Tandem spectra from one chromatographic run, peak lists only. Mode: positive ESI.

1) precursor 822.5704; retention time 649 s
> 90.9770[2.3]
> 158.9643[1.7]
> 216.9222[2.6]
> 226.9529[9.3]
> 265.9625[2.0]
> 352.9015[1.5]
> 409.2690[1.4]
> 525.8502[1.3]
> 764.2029[6.5]
> 764.5210[7.3]
> 764.8641[7.9]
> 765.1940[3.4]
> 765.5282[1.7]
> 805.7492[1.2]
> 819.5671[1.5]
> 820.3028[2.0]
> 820.5424[1.2]
> 822.5704[100.0]

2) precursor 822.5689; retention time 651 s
> 90.9778[1.4]
> 158.9644[2.0]
> 216.9231[3.1]
> 226.9522[6.6]
> 265.9679[2.8]
> 409.2633[1.4]
> 467.3116[1.5]
> 496.3273[1.7]
> 554.3708[1.7]
> 764.1927[9.0]
> 764.5302[13.2]
> 764.8667[7.9]
> 765.1950[3.4]
> 765.5235[2.0]
> 765.8617[1.6]
> 809.1530[1.4]
> 819.5558[1.6]
> 822.5709[100.0]

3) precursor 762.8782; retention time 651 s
> 158.9674[21.6]
> 216.9240[50.8]
> 218.9226[27.0]
> 226.9523[100.0]
> 352.8953[21.7]
> 389.2514[25.0]
> 409.2688[21.5]
> 438.2882[44.3]
> 438.7894[22.6]
> 447.2858[19.1]
> 467.3108[33.4]
> 496.3292[45.1]
> 525.3568[22.4]
> 525.8525[20.4]
> 554.3745[21.5]
> 554.8737[21.1]
> 583.3951[33.1]
> 745.1819[30.8]

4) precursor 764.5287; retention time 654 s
> 158.9638[0.5]
> 216.9230[0.5]
> 226.9508[1.8]
> 380.2476[0.6]
> 438.2903[0.8]
> 447.2939[0.5]
> 467.3140[0.6]
> 467.8127[0.6]
> 496.3315[0.9]
> 525.3497[0.6]
> 745.1808[0.5]
> 764.5284[100.0]

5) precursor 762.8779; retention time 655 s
> 158.9662[23.4]
> 186.1238[22.5]
> 216.9234[43.5]
> 226.9516[100.0]
> 352.8950[21.3]
> 380.2486[19.4]
> 389.2503[20.9]
> 420.8868[27.4]
> 438.2887[28.1]
> 438.7865[20.9]
> 467.3101[30.1]
> 496.3282[27.9]
> 496.8306[21.2]
> 525.3552[22.1]
> 679.4543[18.8]
> 737.4896[20.5]
> 744.8499[19.4]
> 759.1886[28.1]

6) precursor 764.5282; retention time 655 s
> 216.9239[0.5]
> 226.9514[1.6]
> 380.2477[0.5]
> 409.2707[0.6]
> 438.2876[0.6]
> 447.2958[0.5]
> 467.3104[0.7]
> 496.3254[0.5]
> 496.8281[0.6]
> 525.3499[0.5]
> 737.4963[0.6]
> 764.5283[100.0]

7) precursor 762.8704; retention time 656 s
> 117.0940[20.5]
> 216.9235[39.6]
> 226.9520[100.0]
> 352.8994[29.1]
> 389.2572[15.2]
> 409.2690[28.8]
> 409.7721[14.9]
> 438.2891[37.8]
> 447.2867[16.2]
> 467.3081[42.2]
> 496.3307[29.6]
> 505.3338[14.9]
> 525.3499[28.9]
> 554.8837[16.6]
> 583.3904[22.6]
> 679.4599[17.5]
> 737.5021[22.6]
> 745.1768[18.3]

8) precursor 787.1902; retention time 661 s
> 226.9530[9.1]
> 764.1937[80.4]
> 764.5281[100.0]
> 764.8625[56.2]
> 765.1959[38.1]
> 765.5333[15.1]
> 765.8732[4.3]
> 783.5372[8.4]
> 783.8779[8.2]
> 784.2134[6.3]
> 784.5398[3.4]

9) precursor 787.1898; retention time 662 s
> 226.9523[8.9]
> 764.1964[90.8]
> 764.5275[100.0]
> 764.8649[78.8]
> 765.1989[37.5]
> 765.5338[16.4]
> 765.8628[4.6]
> 783.2014[3.7]
> 783.5364[10.5]
> 783.8710[12.7]
> 784.2130[8.0]
> 784.5429[6.0]

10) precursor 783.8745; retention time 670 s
> 226.9518[11.7]
> 764.1942[77.9]
> 764.5298[100.0]
> 764.8638[61.0]
> 765.1977[26.5]
> 765.5316[9.9]
> 783.8730[40.8]

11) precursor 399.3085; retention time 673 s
> 85.9986[5.0]
> 90.9781[3.5]
> 129.9895[29.1]
> 399.3087[100.0]

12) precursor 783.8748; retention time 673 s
> 90.9782[3.0]
> 158.9660[3.8]
> 226.9515[10.7]
> 265.9604[3.7]
> 764.1948[82.1]
> 764.5287[100.0]
> 764.8619[61.5]
> 765.1945[23.6]
> 765.5277[8.2]
> 783.8763[77.2]

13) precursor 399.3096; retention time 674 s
> 85.9991[3.0]
> 90.9786[4.7]
> 129.9891[22.7]
> 399.3091[100.0]

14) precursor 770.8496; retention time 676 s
> 90.9771[5.6]
> 158.9646[17.9]
> 226.9521[100.0]
> 265.9639[3.3]
> 294.9395[4.4]
> 362.9263[19.4]
> 363.9299[3.5]
> 430.9149[13.5]
> 767.7813[3.7]
> 768.0370[3.5]

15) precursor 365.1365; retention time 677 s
> 90.9770[92.9]
> 129.9892[3.2]
> 158.9644[56.3]
> 161.0185[3.8]
> 226.9523[37.1]
> 243.1014[5.0]
> 365.1346[100.0]

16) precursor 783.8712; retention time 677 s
> 158.9658[2.8]
> 226.9516[8.0]
> 243.9441[1.8]
> 265.9649[3.4]
> 764.0400[1.4]
> 764.1945[39.9]
> 764.5284[45.1]
> 764.8605[26.0]
> 765.1094[1.4]
> 765.1984[12.0]
> 765.5248[3.4]
> 765.8615[2.4]
> 770.5110[2.7]
> 783.8751[100.0]

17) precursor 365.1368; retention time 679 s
> 90.9776[97.9]
> 158.9643[92.7]
> 226.9534[32.2]
> 243.0997[3.8]
> 365.1363[100.0]

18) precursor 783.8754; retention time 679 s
> 129.9876[0.9]
> 158.9652[1.6]
> 226.9511[7.3]
> 242.9223[1.0]
> 243.9449[1.0]
> 265.9631[1.0]
> 311.9268[0.9]
> 362.9250[0.9]
> 409.2680[0.9]
> 764.1936[24.8]
> 764.5285[26.8]
> 764.6755[1.0]
> 764.7991[1.9]
> 764.8604[14.9]
> 765.1957[6.5]
> 765.5202[2.7]
> 770.5186[1.7]
> 783.8769[100.0]

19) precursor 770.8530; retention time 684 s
> 90.9781[6.2]
> 158.9650[16.1]
> 226.9519[100.0]
> 227.9545[3.6]
> 294.9404[7.0]
> 362.9265[20.7]
> 430.9107[12.5]

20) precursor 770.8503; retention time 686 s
> 90.9776[4.6]
> 158.9646[14.7]
> 226.9518[100.0]
> 227.9555[3.9]
> 265.9626[3.1]
> 294.9413[6.3]
> 362.9246[22.0]
> 430.9170[9.1]
> 767.7900[3.2]

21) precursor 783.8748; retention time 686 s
> 158.9651[0.7]
> 226.9523[4.0]
> 243.9410[1.0]
> 265.9644[0.6]
> 362.9243[0.6]
> 438.2878[0.8]
> 467.3146[0.7]
> 467.8103[0.5]
> 496.3355[0.5]
> 621.4202[0.5]
> 764.1900[4.1]
> 764.5261[4.2]
> 764.8599[2.7]
> 765.1956[1.8]
> 765.5274[0.7]
> 770.5192[0.7]
> 770.7174[0.7]
> 783.8753[100.0]

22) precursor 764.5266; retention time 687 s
> 158.9632[2.9]
> 216.9239[3.8]
> 218.9177[1.5]
> 226.9524[15.9]
> 265.9629[1.9]
> 362.9286[2.3]
> 389.2557[1.2]
> 422.8838[1.2]
> 430.9214[1.5]
> 746.8307[1.2]
> 761.0135[1.7]
> 761.1905[1.2]
> 761.2584[1.4]
> 761.9272[1.7]
> 762.1284[1.4]
> 762.5040[1.5]
> 762.7185[1.6]
> 764.5286[100.0]

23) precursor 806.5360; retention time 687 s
> 129.9838[3.1]
> 158.9625[8.6]
> 226.9521[45.8]
> 265.9615[24.2]
> 294.9444[3.0]
> 362.9257[8.1]
> 430.9180[3.1]
> 764.1890[4.7]
> 783.2054[4.2]
> 783.5402[90.0]
> 783.8735[100.0]
> 784.2089[68.1]
> 784.5391[43.1]
> 784.8813[21.7]
> 785.2114[8.0]
> 803.5499[3.1]

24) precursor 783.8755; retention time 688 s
> 90.9794[0.6]
> 158.9656[0.8]
> 226.9510[3.4]
> 243.9376[0.9]
> 265.9637[0.9]
> 389.2534[0.6]
> 447.2910[0.5]
> 764.1974[2.2]
> 764.5295[2.9]
> 764.8657[1.8]
> 765.1906[0.9]
> 783.8753[100.0]

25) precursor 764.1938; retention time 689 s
> 90.9764[2.8]
> 158.9476[2.3]
> 158.9650[7.6]
> 216.9223[8.0]
> 218.9179[6.0]
> 226.9516[35.3]
> 265.9662[4.4]
> 294.9350[2.1]
> 352.9009[2.7]
> 420.8848[4.1]
> 422.8847[2.7]
> 760.7834[2.2]
> 761.0206[3.5]
> 761.5187[3.4]
> 761.9230[4.9]
> 762.1245[4.7]
> 764.1919[100.0]

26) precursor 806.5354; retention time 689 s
> 158.9650[9.2]
> 226.9523[39.2]
> 265.9623[14.9]
> 294.9424[3.2]
> 362.9283[5.6]
> 401.9389[3.6]
> 430.9198[4.0]
> 783.1875[3.2]
> 783.5392[89.4]
> 783.8763[100.0]
> 784.2107[77.2]
> 784.5427[38.3]
> 784.8770[13.0]
> 785.2047[4.0]

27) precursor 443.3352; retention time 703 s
> 90.9767[6.0]
> 129.9867[11.5]
> 158.9640[5.3]
> 315.0936[7.1]
> 333.1183[6.5]
> 389.1664[8.4]
> 440.5096[11.2]
> 441.3194[6.8]
> 443.3343[100.0]

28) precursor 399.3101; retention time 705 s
> 62.9858[3.0]
> 85.9984[3.3]
> 90.9798[4.8]
> 129.9884[23.4]
> 158.9635[3.8]
> 197.9772[4.2]
> 399.3082[100.0]

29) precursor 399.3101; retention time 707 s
> 85.9970[3.3]
> 90.9767[5.0]
> 129.9884[30.9]
> 158.9661[8.3]
> 397.2902[4.2]
> 399.3087[100.0]

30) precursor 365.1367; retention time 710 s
> 90.9783[98.0]
> 158.9642[67.4]
> 160.9734[4.1]
> 163.0388[4.3]
> 226.9519[24.4]
> 243.0993[3.4]
> 365.1362[100.0]

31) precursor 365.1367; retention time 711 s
> 90.9779[100.0]
> 158.9651[59.2]
> 161.0211[3.2]
> 226.9526[34.1]
> 243.0965[9.9]
> 365.1371[99.7]

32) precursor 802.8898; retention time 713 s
> 158.9660[6.5]
> 226.9519[30.6]
> 362.9250[4.9]
> 430.9130[4.9]
> 783.5410[94.4]
> 783.8745[100.0]
> 784.2128[56.7]
> 784.5423[31.5]
> 784.8823[10.2]
> 785.2121[4.6]
> 802.8878[43.5]

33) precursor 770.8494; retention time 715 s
> 90.9784[4.6]
> 158.9643[19.0]
> 226.9517[100.0]
> 227.9555[3.4]
> 265.9613[4.7]
> 294.9389[7.2]
> 362.9260[23.0]
> 430.9136[16.1]

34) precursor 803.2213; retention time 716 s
> 90.9778[7.1]
> 158.9650[7.9]
> 226.9528[35.2]
> 227.9545[4.4]
> 265.9608[3.4]
> 294.9402[3.7]
> 362.9283[6.0]
> 430.9115[6.4]
> 783.5417[90.8]
> 783.8750[100.0]
> 784.2110[56.4]
> 784.5434[29.5]
> 784.8757[8.7]
> 785.1949[3.4]
> 803.2238[89.3]

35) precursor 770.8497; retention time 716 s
> 90.9782[4.6]
> 158.9651[23.3]
> 226.9527[100.0]
> 265.9630[3.1]
> 294.9420[6.4]
> 362.9267[23.7]
> 430.9134[14.1]

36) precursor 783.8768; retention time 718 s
> 158.9638[0.9]
> 226.9511[4.5]
> 243.9447[0.9]
> 265.9650[1.3]
> 362.9254[0.5]
> 379.9214[0.5]
> 409.2677[0.5]
> 467.3119[0.5]
> 783.8752[100.0]

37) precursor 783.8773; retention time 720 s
> 90.9789[0.7]
> 158.9649[1.5]
> 226.9531[6.3]
> 243.9428[1.3]
> 265.9642[1.2]
> 362.9291[0.7]
> 379.9191[0.6]
> 380.2494[0.7]
> 430.9142[0.9]
> 438.2902[0.6]
> 447.9019[0.7]
> 496.8353[0.7]
> 525.8546[0.6]
> 554.3772[0.6]
> 780.0308[0.6]
> 780.5264[0.5]
> 780.6463[0.6]
> 783.8758[100.0]

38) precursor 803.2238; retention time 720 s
> 90.9766[2.5]
> 158.9635[4.2]
> 226.9518[22.5]
> 243.9421[1.8]
> 265.9612[3.7]
> 362.9256[6.4]
> 430.9182[4.4]
> 778.1947[2.8]
> 783.5388[43.4]
> 783.8758[58.7]
> 784.2100[33.6]
> 784.4688[2.2]
> 784.5441[14.8]
> 784.8763[5.2]
> 785.5484[2.4]
> 799.7584[2.1]
> 803.2224[100.0]

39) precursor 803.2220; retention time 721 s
> 90.9785[2.6]
> 158.9646[6.4]
> 226.9519[30.0]
> 265.9647[3.2]
> 362.9247[6.5]
> 430.9168[3.4]
> 783.4352[1.7]
> 783.5403[37.4]
> 783.8757[38.0]
> 784.1143[2.0]
> 784.2124[19.9]
> 784.5473[10.5]
> 784.8698[4.2]
> 788.3485[2.2]
> 799.6765[1.9]
> 799.9272[1.7]
> 800.0378[1.9]
> 803.2230[100.0]

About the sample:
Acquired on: impact
Method: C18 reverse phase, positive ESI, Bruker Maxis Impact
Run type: blank
Project: SEED Grants - - Fecal
Repository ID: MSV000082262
